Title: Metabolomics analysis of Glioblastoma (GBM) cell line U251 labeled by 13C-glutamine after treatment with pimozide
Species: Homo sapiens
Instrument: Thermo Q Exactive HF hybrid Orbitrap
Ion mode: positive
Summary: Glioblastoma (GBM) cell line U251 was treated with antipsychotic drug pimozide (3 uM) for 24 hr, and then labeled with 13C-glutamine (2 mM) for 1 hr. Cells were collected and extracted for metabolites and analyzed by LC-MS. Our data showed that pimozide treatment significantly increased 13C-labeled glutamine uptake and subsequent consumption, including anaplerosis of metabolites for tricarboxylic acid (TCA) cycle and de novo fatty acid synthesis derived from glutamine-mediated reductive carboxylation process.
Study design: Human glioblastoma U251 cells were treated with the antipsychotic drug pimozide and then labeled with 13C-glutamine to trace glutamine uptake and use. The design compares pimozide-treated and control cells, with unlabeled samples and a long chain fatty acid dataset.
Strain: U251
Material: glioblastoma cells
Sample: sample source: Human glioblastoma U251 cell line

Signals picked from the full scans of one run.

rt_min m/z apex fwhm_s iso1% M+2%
9.59 250.093 4.4e5 3 11 -
9.62 359.229 2.6e5 3 - -
9.62 203.048 1.9e5 4 - -
9.68 112.112 2.2e5 91 - -
9.69 130.134 5.7e5 6 8 -
9.69 263.096 3.9e5 2 14 -
9.71 433.263 1.5e5 3 - -
9.73 366.095 2.7e5 3 15 -
9.77 200.996 5.3e5 9 - -
9.78 177.980 2.4e5 8 - -
9.78 175.985 5.9e5 9 - -
9.78 159.970 5.0e5 9 - -
9.83 208.133 2.4e5 20 - -
9.86 358.226 3.2e5 7 - -
9.86 179.617 2.2e5 6 - -
9.88 297.130 1.6e5 74 - -
9.88 104.070 1.8e5 74 - -
9.93 174.132 3.6e5 5 - -
9.96 345.151 5.0e5 111 - -
9.96 403.195 2.8e5 81 - -
9.96 359.167 2.1e5 81 - -
9.97 393.223 2.0e5 82 - -
9.99 385.183 2.4e5 114 - -
9.99 338.217 1.5e5 15 - -
9.99 490.226 2.0e5 9 - -
9.99 336.250 1.7e5 72 - -
9.99 502.225 1.6e5 5 - -
9.99 477.228 2.0e5 3 - -
10.00 483.991 4.2e5 57 - -
10.00 133.086 3.0e5 5 - -
10.00 177.112 2.5e5 4 - -
10.00 459.221 1.7e5 42 - -
10.00 233.078 5.2e5 6 - -
10.01 89.060 1.5e5 6 - -
10.01 564.261 1.9e5 7 - -
10.02 199.127 2.9e5 4 18 -
10.02 464.217 1.7e5 2 - -
10.02 90.055 2.7e5 3 - -
10.02 439.265 1.7e5 2 - -
10.02 364.231 1.5e5 1 - -
